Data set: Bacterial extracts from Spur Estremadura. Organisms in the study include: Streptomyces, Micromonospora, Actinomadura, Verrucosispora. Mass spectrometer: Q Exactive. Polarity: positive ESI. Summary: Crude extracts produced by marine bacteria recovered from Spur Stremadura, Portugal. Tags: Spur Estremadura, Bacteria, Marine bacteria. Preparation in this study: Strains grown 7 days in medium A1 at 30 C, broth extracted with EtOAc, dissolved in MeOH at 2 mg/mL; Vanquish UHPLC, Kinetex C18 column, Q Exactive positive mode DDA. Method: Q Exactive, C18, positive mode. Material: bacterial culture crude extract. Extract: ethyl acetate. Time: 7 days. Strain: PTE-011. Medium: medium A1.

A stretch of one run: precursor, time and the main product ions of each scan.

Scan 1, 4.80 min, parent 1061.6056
126.8989 3
229.1072 4
271.1523 6
285.1304 4
475.2515 4
493.2610 24
533.2960 7
551.3040 48
577.3181 3
591.3375 10
609.3460 33
667.3926 8
897.4650 3
1061.6078 100

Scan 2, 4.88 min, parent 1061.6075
199.0027 5
257.1355 5
283.1158 5
341.1571 5
475.2497 6
493.2615 28
533.2922 19
551.3032 63
591.3336 13
609.2581 6
609.3452 58
639.4835 5
667.3856 20
1061.6067 100

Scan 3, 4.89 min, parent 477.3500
121.0648 1
161.0960 11
175.1116 7
189.1273 2
203.1432 2
234.1294 4
259.2058 3
274.1607 8
288.1765 3
371.2731 1
372.2705 100
477.3507 61

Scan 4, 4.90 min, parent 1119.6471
129.9580 5
227.0888 7
271.1497 6
399.1984 7
493.2604 19
533.2919 11
533.7491 6
551.3010 46
591.3283 13
609.3454 52
667.3851 18
1088.8051 8
1119.6484 100

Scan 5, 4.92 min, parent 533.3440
89.0602 2
147.0804 3
149.0232 2
155.0694 1
161.0960 13
175.1116 7
189.1272 4
231.1744 5
343.2433 2
344.2392 100
372.2505 1
386.2677 5
428.2302 2
533.3403 15

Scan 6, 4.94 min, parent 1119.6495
188.2045 4
227.0878 6
285.1313 5
317.1567 6
325.1670 5
399.1972 6
493.2628 23
533.2924 7
551.3023 45
591.3363 15
609.3461 39
667.3911 25
1119.6487 100

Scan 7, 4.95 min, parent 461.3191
147.0804 2
161.0960 8
175.1116 12
189.1272 4
245.1897 3
274.1607 2
288.1761 3
357.2574 1
358.2548 100
461.3186 25

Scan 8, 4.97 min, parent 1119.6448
203.1177 5
257.1372 5
301.1646 6
306.2267 9
341.1558 6
359.2698 5
493.2610 13
533.2891 7
551.3021 46
591.3312 11
609.3469 39
667.3885 22
922.1042 5
1119.6508 100

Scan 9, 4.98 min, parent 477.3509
114.0722 2
121.0649 2
147.0804 3
161.0959 9
175.1117 6
189.1273 5
203.1429 4
234.1293 12
259.2055 6
274.1608 5
288.1762 2
358.2549 13
372.2704 100
477.3505 64

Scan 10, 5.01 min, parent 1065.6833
332.2595 1
357.2577 2
358.2549 32
414.2612 27
415.2643 2
445.3235 5
526.3299 8
527.3268 100

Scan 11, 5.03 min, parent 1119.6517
341.1581 5
493.2605 13
533.2914 13
551.3041 56
591.3329 15
609.3441 54
625.1364 5
667.3887 28
725.4177 7
1119.6530 100

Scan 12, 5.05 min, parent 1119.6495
271.1487 8
296.9085 5
317.1573 6
414.2607 8
493.2605 17
551.3046 42
591.3309 12
609.3463 46
667.3891 27
684.8936 5
687.8247 6
734.7861 6
1062.5167 6
1119.6492 100

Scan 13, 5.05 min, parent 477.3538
114.0701 3
121.0628 4
147.0780 3
161.0960 14
175.1117 8
189.1273 6
203.1429 4
234.1294 15
259.2055 9
274.1610 7
288.1767 3
358.2547 45
372.2704 100
477.3515 70

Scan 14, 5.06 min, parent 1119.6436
154.9859 5
181.2012 5
493.2605 16
533.2930 12
551.3047 42
587.5729 6
591.3318 11
609.3451 54
667.3871 29
866.8387 6
1119.6484 100

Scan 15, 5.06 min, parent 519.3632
161.0960 14
175.1117 9
189.1273 3
203.1435 2
234.1298 1
259.2056 2
274.1609 10
288.1764 4
371.2747 1
372.2705 100
519.3614 37

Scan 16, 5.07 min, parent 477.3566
114.0723 5
121.0648 4
123.0792 4
147.0803 6
161.0960 19
175.1117 8
189.1273 9
203.1429 4
234.1293 18
259.2053 10
274.1607 7
358.2548 68
372.2705 100
477.3520 74

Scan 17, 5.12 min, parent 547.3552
147.0804 3
161.0959 9
175.1116 18
189.1272 4
245.1898 4
274.1605 3
288.1763 4
357.2576 2
358.2548 100
547.3549 17

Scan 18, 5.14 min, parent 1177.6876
91.9259 13
227.0904 9
257.1358 9
345.1867 7
426.7613 7
493.2629 11
533.2944 7
551.3045 41
591.3351 12
609.3454 51
649.3708 8
667.3851 38
725.4227 11
1177.6917 100

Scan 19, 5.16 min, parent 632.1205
160.9894 18
177.9916 20
179.0000 100
205.0157 19
222.0183 59
247.9767 19
264.0077 42
277.9868 31
307.9975 37
326.0078 38
352.0233 20
396.0499 80
397.0576 58
632.1188 32

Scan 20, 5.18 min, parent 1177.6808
89.0603 21
149.0235 47
150.0267 14
237.0758 10
281.1021 8
473.1449 12
474.1458 11
493.2610 11
551.3036 43
609.3470 59
649.3721 12
667.3866 32
725.4255 12
1177.6898 100

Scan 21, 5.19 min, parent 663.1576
100.9913 6
119.0017 6
145.0170 15
163.0276 58
181.0381 8
186.0435 2
230.9955 2
249.0070 6
293.0329 20
311.0434 16
319.0480 3
337.0590 6
363.0745 2
381.0854 100

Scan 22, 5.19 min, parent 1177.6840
89.0602 15
149.0234 49
150.0266 14
193.0494 12
473.1431 8
474.1467 11
493.2630 10
551.3040 32
591.3303 9
609.3447 53
649.3747 10
667.3895 37
725.4194 11
1177.6912 100

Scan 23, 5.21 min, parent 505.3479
114.0723 3
121.0648 2
147.0803 4
149.0962 2
161.0959 15
175.1116 10
189.1272 8
203.1431 2
234.1292 6
245.1897 13
357.2580 2
358.2547 100
445.2760 2
505.3438 30

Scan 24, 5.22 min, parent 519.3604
114.0722 3
121.0648 3
147.0803 3
161.0959 11
175.1116 6
189.1272 6
203.1429 4
234.1293 12
259.2053 6
274.1606 5
288.1765 3
371.2733 2
372.2704 100
519.3610 40

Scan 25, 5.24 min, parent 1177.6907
149.0228 8
215.1261 5
227.0904 5
301.1619 6
493.2602 12
533.2933 6
551.3042 31
591.3342 14
609.3460 49
649.3788 11
667.3875 38
725.4259 5
868.8272 5
1177.6919 100

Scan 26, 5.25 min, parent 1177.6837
149.0238 9
399.1963 8
457.2356 6
493.2592 12
551.3035 38
591.3318 17
609.3459 61
649.3745 7
667.3882 38
725.4275 11
821.7659 6
1023.5903 6
1086.6294 6
1177.6910 100

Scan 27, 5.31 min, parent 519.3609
114.0709 5
121.0650 4
147.0803 4
161.0959 12
175.1116 7
189.1273 6
203.1431 5
234.1295 18
259.2054 11
274.1609 4
288.1760 3
358.2550 8
372.2704 100
519.3619 44

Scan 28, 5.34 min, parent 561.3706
114.0722 2
121.0648 1
161.0959 16
175.1115 11
189.1271 3
203.1429 3
234.1293 6
259.2052 4
274.1605 9
288.1761 3
371.2740 2
372.2705 100
414.2610 7
561.3704 21

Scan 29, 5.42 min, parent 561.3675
114.0722 3
121.0648 3
147.0802 4
161.0959 14
175.1116 9
189.1272 7
203.1428 5
234.1293 13
259.2052 6
274.1606 5
372.2726 100
414.2610 4
456.2717 7
561.3705 21

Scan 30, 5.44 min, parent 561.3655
114.0722 3
147.0802 5
161.0959 15
175.1116 10
189.1272 8
203.1429 5
234.1293 14
259.2053 7
274.1606 5
301.1639 3
372.2615 100
414.2607 4
456.2716 13
561.3708 22

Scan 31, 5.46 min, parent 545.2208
135.0803 3
161.0959 1
168.0678 1
169.0759 8
182.0838 19
209.1074 2
225.1020 13
227.0830 1
356.2191 5
398.2298 22
437.1848 2
452.2083 1
509.2432 5
545.2199 100

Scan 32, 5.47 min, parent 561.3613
114.0723 2
147.0802 3
161.0959 10
175.1115 6
189.1271 4
203.1429 3
234.1293 8
259.2052 5
274.1607 3
287.1484 3
301.1641 2
372.2484 100
414.2611 3
456.2714 13

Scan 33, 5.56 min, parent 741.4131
105.0700 1
147.0803 4
161.0959 17
175.1116 16
189.1272 7
203.1430 2
245.1898 6
274.1606 4
288.1761 3
357.2580 4
358.2547 100
741.4127 25

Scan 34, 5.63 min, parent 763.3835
147.0804 3
161.0959 11
175.1116 9
189.1272 5
203.1439 1
234.1291 2
245.1897 4
274.1606 2
357.2574 5
358.2547 100
392.2791 4
445.3226 8
695.4526 2
763.3881 20

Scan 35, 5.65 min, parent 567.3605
87.0446 7
105.0701 4
133.1008 4
146.0810 4
147.0804 16
161.0959 90
175.1116 46
189.1274 15
231.1743 12
245.1896 6
358.2544 14
378.2635 100
392.2792 33
420.2690 44

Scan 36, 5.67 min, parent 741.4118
114.0724 2
121.0650 2
147.0802 5
161.0960 12
163.1115 1
175.1116 11
189.1272 9
203.1427 3
234.1293 6
245.1898 8
274.1605 3
357.2579 5
358.2548 100
741.4132 26

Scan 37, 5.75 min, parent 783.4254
147.0803 4
161.0959 15
175.1116 19
189.1272 7
203.1428 2
245.1898 5
274.1606 4
288.1762 4
357.2581 6
358.2548 100
783.4226 12

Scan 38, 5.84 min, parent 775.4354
87.0446 8
105.0701 5
133.1011 4
147.0803 14
161.0960 53
175.1116 38
189.1272 19
203.1427 5
245.1898 12
332.2580 10
384.1645 5
392.2793 100
586.3372 5
628.3474 56

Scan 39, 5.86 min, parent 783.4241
114.0722 1
121.0649 2
147.0803 5
161.0959 13
163.1113 1
175.1116 11
189.1272 10
203.1430 3
234.1294 5
245.1897 7
274.1606 3
357.2582 5
358.2546 100
783.4219 14

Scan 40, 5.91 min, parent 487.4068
128.1434 2
147.0804 4
161.0959 12
175.1116 12
189.1272 7
203.1429 2
245.1898 6
274.1607 3
288.1762 3
333.0896 1
357.2581 2
358.2547 100
469.2152 5
487.4066 93

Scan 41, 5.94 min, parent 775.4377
87.0446 6
105.0702 3
147.0804 11
161.0960 36
175.1116 39
189.1272 16
203.1431 4
245.1899 10
350.2687 100
374.2682 4
392.2793 26
426.1753 4
628.3477 10
670.3585 14

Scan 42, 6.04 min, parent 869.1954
116.9635 16
134.9737 10
160.9893 21
176.9841 5
179.0000 100
202.0161 6
205.0154 5
222.0182 6
309.0036 8
326.0086 6
335.0205 10
353.0299 5
396.0509 8
397.0573 80

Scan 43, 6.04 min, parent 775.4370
87.0445 4
104.0709 2
105.0703 2
147.0802 8
161.0960 25
175.1116 21
189.1273 12
203.1430 3
245.1897 6
350.2686 100
374.2683 3
392.2783 2
426.1751 3
670.3571 12

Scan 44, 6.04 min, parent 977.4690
119.0856 2
121.0650 2
147.0804 7
161.0959 24
175.1117 17
189.1272 11
203.1430 4
234.1290 4
245.1900 9
274.1600 4
288.1766 2
357.2580 8
358.2546 100
977.4817 11

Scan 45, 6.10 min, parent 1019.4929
105.0702 1
119.0858 1
147.0803 6
161.0959 22
175.1116 19
189.1272 10
203.1431 3
234.1296 2
245.1897 8
274.1606 4
288.1761 2
357.2578 8
358.2546 100
1019.4899 4

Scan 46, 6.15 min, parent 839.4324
147.0805 7
161.0960 29
171.0627 12
175.1116 21
189.1274 12
245.1897 10
319.0783 22
332.2577 12
374.2686 16
414.2611 100
434.2889 8
448.1573 40
650.3069 6
692.3396 33

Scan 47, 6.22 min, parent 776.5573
147.0803 4
161.0959 15
175.1116 17
189.1272 9
203.1427 2
245.1895 7
274.1608 4
288.1777 2
304.2267 5
357.2589 4
358.2547 77
359.2585 5
417.2930 5
776.5562 100

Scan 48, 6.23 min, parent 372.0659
98.9845 100
174.9920 27
176.9888 7
250.9998 14
252.9967 3
254.9938 1
269.2659 2
327.0078 6

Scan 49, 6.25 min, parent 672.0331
98.9844 100
116.9948 1
174.9919 39
176.9888 8
250.9997 23
252.9966 11
327.0075 16
329.0045 16

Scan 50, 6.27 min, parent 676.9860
98.9846 24
117.0911 3
139.0154 7
174.9920 4
176.9890 4
215.0233 2
252.9969 4
272.9818 20
274.9787 10
330.0086 2
331.0012 2
332.0057 2
348.9898 99
350.9869 100

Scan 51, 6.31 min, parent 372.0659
98.9845 100
100.9887 1
174.9921 26
176.9890 8
250.9999 13
252.9968 3
254.9934 2
327.0078 5
331.0027 1
331.1512 3

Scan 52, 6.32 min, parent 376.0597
98.9846 100
100.9889 3
130.1590 4
139.0154 5
174.9920 13
176.9890 25
188.0833 3
203.1066 18
221.1171 12
247.2057 2
252.9970 15
254.9944 8
331.0019 8
359.1861 5

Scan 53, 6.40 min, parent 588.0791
98.9845 14
139.0153 100
174.9920 2
215.0231 22
217.0201 7
291.0309 7
293.0280 7
467.0130 2
543.0207 4

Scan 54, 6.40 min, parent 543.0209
98.9845 18
139.0153 100
174.9920 2
215.0232 14
217.0201 4
291.0310 2
293.0280 2

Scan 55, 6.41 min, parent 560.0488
98.9845 14
139.0153 100
174.9920 2
215.0231 18
217.0201 6
291.0309 5
293.0280 5
467.0132 1
543.0210 2

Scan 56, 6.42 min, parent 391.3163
98.9845 11
114.0723 26
149.0232 4
149.0960 20
163.1115 22
177.0909 4
177.1271 5
220.1138 14
233.1898 87
234.1931 4
261.1846 18
346.2547 100
374.2497 22
391.3129 3

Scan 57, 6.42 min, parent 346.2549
98.9845 22
107.0494 4
114.0723 38
121.0649 5
135.0803 6
149.0960 36
163.1116 37
174.9921 5
176.9889 3
177.1272 10
220.1137 15
233.1898 100
234.1930 4
346.2547 36

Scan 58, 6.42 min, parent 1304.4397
89.0601 34
115.0755 3
121.0284 2
133.0858 12
149.0231 100
175.0387 2
193.0493 84
237.0754 28
263.0911 3
281.1015 30
325.1277 2
473.1435 13
517.1699 4
709.2115 4

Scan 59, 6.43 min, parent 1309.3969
89.0604 12
129.0523 29
149.0232 47
150.0267 11
193.0497 33
277.0694 15
347.1100 32
365.1205 100
513.1355 8
583.1787 20
601.1882 37
819.2435 9
837.2570 9
1309.3965 51

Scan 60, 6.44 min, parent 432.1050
77.0158 2
87.0921 2
98.9845 100
116.9948 1
119.0858 2
135.0571 12
137.0540 6
174.9921 34
176.9890 17
250.9998 14
252.9968 27
289.1908 2
311.0386 2
387.0468 9

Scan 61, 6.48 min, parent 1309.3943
89.0602 9
129.0523 24
149.0233 39
150.0267 8
193.0493 26
237.0752 6
277.0674 17
347.1100 32
365.1201 100
513.1380 6
583.1761 18
601.1906 27
837.2471 6
1309.3910 49

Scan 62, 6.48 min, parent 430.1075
77.0159 3
87.0444 1
98.9846 100
116.9948 1
135.0571 16
174.9921 49
250.9999 42
309.0415 2
311.2941 4
385.0497 8

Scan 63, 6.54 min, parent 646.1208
98.9845 21
139.0154 100
174.9921 4
197.0572 3
215.0233 19
217.0202 6
250.9996 2
252.9970 2
273.0651 3
291.0311 6
293.0282 5
349.0729 4
351.0702 4
601.0629 4

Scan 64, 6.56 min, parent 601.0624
98.9846 27
99.0808 1
100.0762 1
139.0154 100
174.9920 4
197.0573 2
215.0233 17
217.0201 5
251.0002 2
252.9981 1
273.0655 3
291.0314 3
293.0283 3
351.0715 1

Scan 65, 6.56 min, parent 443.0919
77.0158 16
98.9846 100
117.0911 1
135.0571 45
139.0154 47
157.0262 1
161.0961 2
174.9921 30
175.1119 2
193.0992 5
215.0233 9
251.0001 12
291.0316 2
348.2534 1

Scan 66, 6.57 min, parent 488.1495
77.0158 16
98.9845 94
135.0571 100
139.0154 46
161.0960 7
174.9920 44
175.1118 5
193.0989 30
215.0233 15
250.9998 36
291.0313 7
309.0420 5
349.0715 4
443.0916 29

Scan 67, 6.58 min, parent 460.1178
77.0159 18
98.9845 100
101.0964 3
121.0285 17
135.0571 92
139.0154 57
174.9921 42
193.0988 26
215.0233 14
250.9998 32
291.0311 6
349.0711 3
367.0836 3
443.0913 18

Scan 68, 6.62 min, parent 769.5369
105.0702 3
147.0802 11
149.0959 4
161.0959 52
163.1116 4
175.1116 42
189.1272 21
203.1427 6
233.1901 3
245.1897 19
330.2422 31
348.2530 97
434.2895 23
580.4355 100

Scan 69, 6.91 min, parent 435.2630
98.9845 11
109.1014 1
146.0596 2
155.1065 6
188.1071 1
204.1255 2
238.1093 2
239.1177 5
280.1565 6
281.1646 100
295.1805 3
307.1424 1
337.1907 36
394.3469 5

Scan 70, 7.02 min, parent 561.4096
247.1328 5
261.1118 22
275.1273 4
289.1425 4
293.1380 4
299.0616 6
303.1586 5
315.1598 3
317.1744 100
331.1901 57
359.2213 7
371.2220 4
389.2320 51
403.2478 28

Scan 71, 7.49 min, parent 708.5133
86.0605 4
87.0446 2
99.0810 1
100.0761 2
115.0757 2
117.0912 4
175.1324 1
327.0776 10
383.1403 28
439.2029 54
495.2654 100
551.3283 52
607.3905 57
663.4530 46

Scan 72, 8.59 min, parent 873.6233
85.1015 2
86.0606 2
87.0445 2
99.0806 1
100.0761 11
115.0756 2
117.0912 3
149.0236 2
315.1579 3
329.1730 1
441.2973 87
455.3130 100

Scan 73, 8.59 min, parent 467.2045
87.0447 1
98.0145 1
198.9647 34
218.1740 1
224.9442 1
242.9545 16
276.2165 1
306.1710 1
306.2276 1
311.0894 21
348.1730 1
355.0794 36
393.8795 1
467.2049 100

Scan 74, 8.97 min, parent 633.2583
87.0446 3
89.0601 3
100.0761 8
133.0858 3
295.0594 5
305.0423 4
469.1620 4
505.2012 9
523.2086 6
533.1946 41
551.2051 58
569.2155 100
587.2250 3
592.2338 16

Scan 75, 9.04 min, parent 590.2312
204.9728 4
244.7296 4
513.1830 6
531.1942 62
549.2042 55
567.2155 100
590.2281 13

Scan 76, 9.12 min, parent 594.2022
129.8794 5
163.0653 5
248.8979 6
258.1493 5
264.8738 7
306.1463 5
306.1848 12
306.2147 11
306.2433 11
520.2000 10
548.6537 6
549.2048 6
594.2036 100

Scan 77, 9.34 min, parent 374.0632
90.9773 11
98.9846 100
152.9050 5
174.9919 29
176.9889 14
250.9996 10
252.9974 11
260.9780 6
306.1790 7
306.2159 18
306.2477 10
323.9592 5
329.0042 10

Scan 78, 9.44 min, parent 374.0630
90.9771 7
98.9846 100
174.9921 24
176.9890 13
250.9998 8
252.9971 16
279.2938 4
306.0957 5
306.1330 12
306.1646 10
329.0049 11

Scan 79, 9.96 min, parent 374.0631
90.9772 12
98.9846 100
174.9920 30
176.9892 17
250.9990 8
252.9960 17
327.8702 5
329.0042 11
329.1250 3
336.6740 4

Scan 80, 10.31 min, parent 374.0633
76.9147 3
90.9773 7
98.9846 100
113.0476 3
174.9920 27
176.9892 14
251.0016 7
252.9963 13
327.8705 5
329.0041 8

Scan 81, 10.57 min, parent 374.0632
90.9769 7
98.9846 100
122.1279 3
163.9517 3
174.9925 27
176.9890 11
203.0400 3
218.9540 3
250.9998 7
252.9973 16
289.9770 4
329.0038 11

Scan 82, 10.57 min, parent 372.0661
90.9772 4
98.9846 100
101.0599 5
111.0443 9
129.0546 8
147.0648 7
148.0683 4
174.9922 34
251.0005 17
306.1719 6
306.2201 16
306.2554 8
307.8764 4
327.0087 7

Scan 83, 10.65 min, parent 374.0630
90.9771 13
98.9846 100
174.9921 29
176.9893 11
251.0002 7
252.9965 14
306.2729 6
306.3129 16
306.3456 5
327.8701 7
329.0046 10

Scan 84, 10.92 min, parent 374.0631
90.9771 14
98.9846 100
174.9921 25
176.9890 8
250.9997 5
252.9969 16
327.8690 5
329.0045 12

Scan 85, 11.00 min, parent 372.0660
90.9774 5
98.9845 100
108.8613 4
111.0440 10
129.0543 6
147.0649 6
165.8037 4
174.9920 42
249.8664 4
250.9998 22
292.9053 4
306.3139 9
306.3589 18
327.0075 11

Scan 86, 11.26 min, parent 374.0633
90.9774 5
98.9845 100
174.9922 32
176.9895 9
251.0003 6
252.9973 18
253.0229 5
254.2935 4
265.2517 5
266.0281 4
329.0050 14
345.7626 4

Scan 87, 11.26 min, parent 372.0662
90.9770 8
98.9845 100
101.0602 5
112.8718 5
127.9092 5
129.0546 9
147.0647 5
174.9919 41
251.0002 26
258.8921 6
306.3344 16
306.3776 16
325.8726 5
327.0072 10

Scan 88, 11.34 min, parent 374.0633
79.9094 5
90.9772 8
98.9845 100
110.9467 4
151.8978 5
174.9922 40
176.9895 17
209.8099 5
211.8505 5
252.9975 15
327.8690 11
329.0035 11

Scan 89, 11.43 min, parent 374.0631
90.9775 7
98.9846 100
166.8720 5
174.9921 23
176.9896 16
231.8441 4
250.9993 9
252.9981 19
306.3055 6
306.3567 20
329.0060 12

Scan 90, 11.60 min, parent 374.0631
90.9773 7
98.9846 100
111.9402 4
115.8591 3
174.9919 23
176.9901 11
210.8076 4
250.9769 4
251.0011 10
252.9980 12
276.0959 3
290.8971 3
327.8698 5
329.0053 7
